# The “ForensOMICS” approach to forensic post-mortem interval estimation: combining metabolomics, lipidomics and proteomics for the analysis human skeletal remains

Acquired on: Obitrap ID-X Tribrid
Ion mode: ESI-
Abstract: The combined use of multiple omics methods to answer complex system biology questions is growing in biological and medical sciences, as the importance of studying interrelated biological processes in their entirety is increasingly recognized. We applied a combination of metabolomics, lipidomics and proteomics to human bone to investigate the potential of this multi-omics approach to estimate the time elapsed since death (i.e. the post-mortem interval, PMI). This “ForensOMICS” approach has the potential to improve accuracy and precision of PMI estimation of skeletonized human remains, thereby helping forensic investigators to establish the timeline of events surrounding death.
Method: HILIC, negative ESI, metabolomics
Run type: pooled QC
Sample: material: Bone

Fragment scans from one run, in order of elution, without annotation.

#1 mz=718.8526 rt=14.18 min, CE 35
104.0533:18,174.9563:100,222.1236:19,229.2003:22,237.7476:17,242.9438:36,310.9305:25,672.3625:31,690.5217:21

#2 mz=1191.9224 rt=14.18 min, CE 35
112.8715:11,121.1581:11,134.9746:10,140.8962:11,145.0067:10,217.7637:14,253.2536:15,254.3094:13,289.0116:16,339.8214:14,805.1628:17,877.2245:16,908.0785:19,1010.5236:16,1014.8220:97,1056.8683:100

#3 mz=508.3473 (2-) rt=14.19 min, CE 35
109.2378:3,119.7074:4,125.5945:4,146.9604:5,173.4020:30,173.4117:16,174.9549:57,220.0831:5,304.9123:100,307.1061:6,337.8154:6,372.8999:9,529.2463:6,679.6114:6,690.8215:6,874.7078:6,981.5652:6

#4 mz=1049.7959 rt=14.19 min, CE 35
126.9838:71,129.8624:58,152.0955:75,189.7851:71,268.8195:98,301.8970:97,328.2051:90,428.1586:95,560.2564:88,783.9749:99,811.1946:100,962.5527:95

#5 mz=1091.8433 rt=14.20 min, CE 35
128.0363:66,199.8229:65,224.0551:78,320.3557:87,406.8803:77,415.3034:84,469.8029:82,481.7177:76,508.9360:86,574.7285:88,615.8423:80,621.4856:74,641.5185:76,733.9166:100,752.2516:91,812.3356:86,840.5430:88,877.6461:80

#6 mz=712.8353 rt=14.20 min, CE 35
174.9561:66,176.0199:24,201.7906:22,244.9652:26,254.2637:18,304.9143:100,333.7589:21,372.9023:28,620.1224:24

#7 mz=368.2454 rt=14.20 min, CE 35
224.0757:63,240.7278:34,259.9247:35,296.0978:57,324.0917:100

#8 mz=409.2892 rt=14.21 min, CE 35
186.2271:87,226.1669:88,269.3203:87,285.1703:100

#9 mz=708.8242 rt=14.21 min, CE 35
164.1953:30,164.9269:72,174.9562:100,187.2145:43,230.9414:31,368.8879:56,646.4974:34

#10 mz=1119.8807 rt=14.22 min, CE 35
123.9058:4,127.9505:3,152.9132:4,214.8833:4,385.2637:5,941.7800:100,1055.8634:6

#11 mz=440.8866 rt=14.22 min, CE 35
120.0984:8,132.9758:8,146.9603:33,162.9463:9,174.9552:100,198.9017:9,202.0306:9,245.1867:7,264.7961:8,304.9124:81

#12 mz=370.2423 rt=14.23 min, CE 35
112.9848:100,200.8480:32,210.8844:31,219.0193:34,237.0094:32,285.8761:38,355.2290:37

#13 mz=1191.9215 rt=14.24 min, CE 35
110.0941:7,128.1037:8,134.9330:11,139.9543:9,164.1197:10,190.2212:12,302.6949:14,336.7086:12,380.9754:11,515.6735:12,516.8503:13,750.4147:13,1013.8195:99,1055.8646:100,1080.8557:13

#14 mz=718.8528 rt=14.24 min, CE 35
106.9754:30,164.9265:23,171.1785:25,174.9563:100,242.9430:44,310.9308:34,378.9182:44,432.2385:23,590.7841:30,632.9882:23,666.2515:35,672.3600:49

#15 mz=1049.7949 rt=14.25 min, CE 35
172.0028:92,342.9112:99,355.2578:96,370.3494:100,432.3404:94,621.3327:91

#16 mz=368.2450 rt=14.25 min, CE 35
193.1829:24,199.0446:22,224.0751:36,236.8036:24,250.1862:22,296.0968:34,324.0912:100

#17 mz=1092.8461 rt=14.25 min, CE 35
112.9003:51,126.8957:47,133.9799:56,204.9813:72,294.9445:75,400.3322:72,522.2476:100

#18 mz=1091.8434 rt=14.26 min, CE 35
111.9998:51,603.6324:82,679.0961:100,689.3686:87,924.2657:74,976.9708:67

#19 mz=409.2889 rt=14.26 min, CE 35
170.0487:85,279.0753:81,296.1427:79,331.7467:84,353.7620:100

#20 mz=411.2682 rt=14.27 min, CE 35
77.9516:36,78.9183:100,139.0063:33,150.8073:41,170.0357:33,298.9121:36

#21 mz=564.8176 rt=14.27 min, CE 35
88.5561:14,108.5016:14,147.2796:14,147.2878:24,147.2975:23,147.3060:48,147.3163:62,147.3260:30,147.3347:17,158.7082:19,164.9264:29,166.9236:33,173.4038:100,183.3889:16,189.2184:15,200.4921:14,326.5042:17

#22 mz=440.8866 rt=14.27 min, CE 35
108.8601:6,143.0412:6,146.9603:28,174.9551:100,275.1756:7,304.9124:73

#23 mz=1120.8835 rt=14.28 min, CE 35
108.8611:4,120.9012:6,122.0092:5,124.9086:5,140.1018:5,154.1209:7,171.1030:6,182.9421:6,227.9839:7,245.1714:7,546.9170:8,676.0537:8,678.5113:8,941.7795:18,942.7819:100,1056.8794:14

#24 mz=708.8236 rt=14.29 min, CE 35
104.8858:36,121.0907:36,164.9270:75,174.9562:100,224.0756:35,232.9150:66,300.9018:54,335.2628:39,357.7509:39,368.8885:44,397.7767:38,417.8220:35,575.3053:33

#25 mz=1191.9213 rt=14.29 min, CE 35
128.9685:8,140.0342:8,209.9436:10,215.1270:12,299.0540:14,370.4503:12,405.4647:11,589.0991:12,596.5779:12,849.0620:14,1014.8212:100,1056.8691:82

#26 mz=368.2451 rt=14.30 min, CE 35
154.0453:40,206.1890:51,224.0763:59,324.0915:100

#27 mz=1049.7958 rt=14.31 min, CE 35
109.9455:47,169.8781:72,969.8922:100,975.2535:94

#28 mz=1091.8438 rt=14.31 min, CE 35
108.1388:42,121.8754:62,143.1848:69,145.0319:61,213.1701:80,373.2478:96,404.9947:99,534.8073:87,762.5360:82,787.8521:100,809.3387:89,906.2027:82,929.4906:95,980.4045:83,1001.4244:100

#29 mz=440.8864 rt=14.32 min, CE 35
69.9727:7,92.0111:7,107.9148:6,119.0556:7,146.9604:39,174.9551:100,196.7769:7,304.9124:87,381.7176:8

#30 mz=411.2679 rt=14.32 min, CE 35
78.9184:100,112.8510:39,116.1320:40,140.0759:48,398.0598:42

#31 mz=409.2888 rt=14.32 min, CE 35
67.0369:85,117.9890:98,246.7650:90,407.2237:100

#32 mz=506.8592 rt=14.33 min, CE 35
102.0953:25,147.0568:27,166.9233:100,168.0778:31,174.9551:83,181.0781:25,233.7961:25,234.9104:51,293.3318:29,309.7614:25

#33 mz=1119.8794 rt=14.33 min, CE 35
116.1260:3,123.9035:4,183.9271:4,232.8885:4,242.0145:5,243.7480:5,310.7432:5,385.3620:5,546.3556:6,828.3761:6,940.5115:5,941.7802:100,1055.8629:11

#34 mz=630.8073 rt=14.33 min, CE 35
164.9266:100,169.0470:38,173.0501:30,232.9136:39,296.2542:30,319.8361:29,430.4190:40,572.2087:32,599.5865:29

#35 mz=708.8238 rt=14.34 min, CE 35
86.0539:44,146.1355:37,153.8375:37,164.9274:100,174.9554:72,203.8083:37,206.2416:37,232.9144:77,242.0238:44,242.9429:77,258.2875:36,284.3186:40,300.9034:75,332.2840:42,342.3487:39,368.8901:43,413.4348:40

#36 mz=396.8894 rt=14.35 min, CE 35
90.9328:33,102.9328:47,105.9731:29,146.9223:100,165.1489:34,192.9281:47,195.0260:36,202.1077:38,226.2842:33,331.3604:35,342.9792:33,351.0820:33,351.1759:39

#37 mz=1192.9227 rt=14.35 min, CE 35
143.1184:12,240.1959:13,719.4652:14,998.7910:23,1014.8214:85,1056.8682:100,1110.9751:14,1126.6797:14

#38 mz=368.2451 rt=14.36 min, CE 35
109.8696:46,164.1033:42,186.9239:42,186.9334:42,197.8953:43,224.0762:78,242.7907:43,260.9567:41,296.0972:54,324.0914:100

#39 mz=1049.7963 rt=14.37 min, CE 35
102.0885:41,103.9142:41,118.1085:52,121.9491:44,124.9604:56,164.9274:55,171.9106:57,212.1944:62,705.8311:100

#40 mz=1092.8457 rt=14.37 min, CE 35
111.1029:55,128.9408:62,129.8387:62,144.0204:77,212.1743:75,280.1310:77,345.1669:100,688.6353:96

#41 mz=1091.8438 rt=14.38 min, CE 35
105.8740:40,108.0582:48,147.1310:59,153.9658:59,566.1276:76,670.9169:78,810.7216:83,935.6840:100,998.7887:89

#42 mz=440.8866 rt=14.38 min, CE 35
67.0528:6,146.9604:24,158.8948:6,174.9551:100,184.0843:6,196.7710:6,206.1882:7,260.3218:7,304.9123:86,399.8513:7

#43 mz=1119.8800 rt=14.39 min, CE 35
105.9807:2,198.7961:4,687.4863:7,923.7650:5,941.7802:100,1055.8713:5,1111.0045:5

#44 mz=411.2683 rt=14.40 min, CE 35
74.9163:43,78.9186:100,150.8136:44,248.9287:47,287.2210:41

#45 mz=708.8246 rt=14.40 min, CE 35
85.8979:35,87.0345:32,89.9672:31,160.8933:34,164.9275:50,168.8521:33,174.9562:100,232.9141:59,242.9435:61,300.9014:42,366.7533:37,367.2413:32,368.8900:54,442.4322:32,573.6982:47,674.4800:38

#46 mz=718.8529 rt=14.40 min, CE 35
86.0160:25,91.0529:27,107.8728:32,109.9640:30,119.9859:32,127.0797:38,144.9791:30,174.9565:100,191.1218:33,242.9426:41,310.9319:33,358.4108:31,378.9187:63,421.7467:30,560.5704:29

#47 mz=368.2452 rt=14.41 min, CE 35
69.0550:37,224.0756:59,296.0958:69,305.8871:37,324.0919:100,324.9573:44

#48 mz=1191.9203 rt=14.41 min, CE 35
119.9240:8,172.9281:11,217.1232:13,226.7609:12,234.1496:14,340.8258:12,715.1785:14,806.7974:14,998.7972:24,1013.8280:15,1014.8216:100,1055.8643:17,1056.8690:88

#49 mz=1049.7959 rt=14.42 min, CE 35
109.9876:52,118.1410:55,296.0825:90,331.7619:84,444.7145:100,696.8646:100

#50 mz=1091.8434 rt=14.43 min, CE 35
108.8637:64,110.9375:83,119.9228:57,195.9581:75,196.1558:83,218.9242:80,235.1434:78,298.7615:88,334.2734:96,384.9462:100

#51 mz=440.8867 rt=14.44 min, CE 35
70.9834:7,112.0418:7,123.1278:8,146.9603:44,156.1726:8,174.9552:100,304.9125:89,386.6775:10

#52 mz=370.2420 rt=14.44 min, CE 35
62.0241:43,68.9952:59,112.9850:100,138.8370:49,164.9262:55,222.9496:43

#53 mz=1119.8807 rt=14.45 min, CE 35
132.8964:3,148.9166:3,217.1349:3,483.1126:5,564.6821:5,836.1877:5,941.7803:100,1055.8690:12,1106.8091:4

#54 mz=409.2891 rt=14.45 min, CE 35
75.9504:93,90.9957:89,194.1113:91,238.8425:88,277.7248:100

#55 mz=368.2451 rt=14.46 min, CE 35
78.9695:23,86.9606:23,199.0448:38,224.0754:38,296.0960:42,324.0918:100

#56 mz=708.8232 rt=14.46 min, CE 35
89.8936:25,143.1119:24,164.9275:100,166.2108:28,174.9559:40,232.9149:42,339.9930:25,360.3656:33,420.8040:28,523.5535:27,586.9782:28,674.2990:28,692.0403:36

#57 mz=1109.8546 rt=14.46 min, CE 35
138.9199:17,304.1707:18,459.1923:22,648.3808:20,780.9628:23,807.6558:21,942.7827:100,1068.3588:23

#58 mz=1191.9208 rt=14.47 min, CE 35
118.1470:13,136.9054:12,163.8579:14,179.9152:13,244.9285:20,467.4538:18,585.0584:19,672.0654:17,1014.8218:99,1056.8695:100

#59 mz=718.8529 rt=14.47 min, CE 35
87.0742:22,97.9871:25,136.9276:22,140.0432:19,174.9562:100,175.8516:21,242.9441:30,305.7502:22,310.9306:28,353.1219:22,378.9177:44,388.2610:21,400.0527:25,554.2484:23,672.3571:22,691.9338:26

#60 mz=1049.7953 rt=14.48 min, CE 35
103.3923:4,110.2859:3,111.6163:3,115.4351:4,119.6558:4,121.4644:4,148.2533:4,173.4066:100,181.7650:5,185.2875:5,218.3011:6,385.7610:5,387.5599:5,565.9326:6,701.7518:6

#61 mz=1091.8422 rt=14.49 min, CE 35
120.9558:63,141.0315:66,148.1295:68,170.8913:74,234.9700:89,256.9557:79,258.1035:89,420.0222:88,454.0064:100,731.0329:94,775.7518:93,964.9991:99

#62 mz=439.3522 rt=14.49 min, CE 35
65.9191:24,112.0229:25,132.9766:26,133.1174:24,153.0624:24,166.9233:100,174.9550:78,234.9106:52,291.1583:34,389.7368:25,435.7481:27

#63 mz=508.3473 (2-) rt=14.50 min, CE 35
120.6998:3,129.0937:4,148.6629:4,149.4021:4,173.4022:27,173.4117:14,174.7541:5,174.9549:49,200.1540:4,231.2901:5,238.5348:5,249.4988:5,304.9123:100,372.8996:11,425.1246:5,471.5957:5,687.1496:6,785.9902:7

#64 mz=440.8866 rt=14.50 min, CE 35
91.9231:7,91.9534:7,146.9604:33,174.9551:99,304.9127:100,345.1277:8,361.3507:7,415.6764:9

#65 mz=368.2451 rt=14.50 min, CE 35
90.0803:31,95.8646:37,112.8761:40,224.0762:41,322.0987:35,324.0908:100,325.0169:42,358.9546:33

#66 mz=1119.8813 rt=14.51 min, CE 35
105.0622:3,139.0359:5,142.8737:4,193.9515:5,202.1974:4,335.1723:5,338.8318:5,353.3304:6,409.0434:5,414.6563:6,434.1942:5,605.4170:7,684.5672:5,811.9211:5,941.7802:100,962.2977:5,1055.8673:9

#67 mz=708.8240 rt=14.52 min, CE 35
127.9833:26,164.9275:100,174.9565:87,198.0547:31,242.9434:37,250.0610:27,288.1111:26,300.9021:42,332.3685:24,368.8903:71,552.2845:25,696.3828:26

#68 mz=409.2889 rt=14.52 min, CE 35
80.7803:17,98.0742:14,104.4045:15,107.5016:14,121.5145:14,147.2783:16,147.2876:15,147.2954:24,147.3055:30,147.3152:69,147.3244:26,147.3334:21,147.3504:16,173.4081:100,174.8012:16,183.7531:17,194.3487:16,216.5832:14

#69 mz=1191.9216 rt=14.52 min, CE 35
111.0611:9,132.9291:12,145.0554:11,282.1008:15,511.3003:15,652.4666:17,998.7972:22,1013.8202:17,1014.8193:100,1056.8698:100

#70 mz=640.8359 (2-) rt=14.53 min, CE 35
164.9262:28,173.4028:100,173.4123:31,174.9548:27,176.9773:7,187.2592:8,232.9134:12,242.9423:10,300.9008:11,301.1834:9,313.4173:8,332.0600:8,346.5056:8,368.8876:28,378.9142:9,439.6069:8,888.8664:9,1249.3503:8

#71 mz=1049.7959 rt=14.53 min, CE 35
108.8848:43,141.8881:54,147.0463:50,151.0738:63,178.9586:56,222.1929:72,295.7865:85,399.0876:74,633.5139:100,1027.0669:74

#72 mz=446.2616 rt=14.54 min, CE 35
68.9953:37,71.4077:14,82.5078:13,92.5835:17,112.9848:100,147.2942:28,147.3031:33,147.3125:61,147.3221:27,147.3313:21,147.3401:17,147.3755:15,173.4004:24,173.4096:81,290.4328:16

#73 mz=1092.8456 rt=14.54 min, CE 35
137.8606:58,208.1749:74,254.2244:80,267.3229:79,279.7659:78,286.0663:69,465.3768:85,533.8324:98,658.4669:91,1035.8887:100

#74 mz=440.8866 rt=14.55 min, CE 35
146.9603:38,156.1472:7,163.8981:7,174.9551:71,231.8315:7,252.3115:8,304.9126:100,389.1384:7
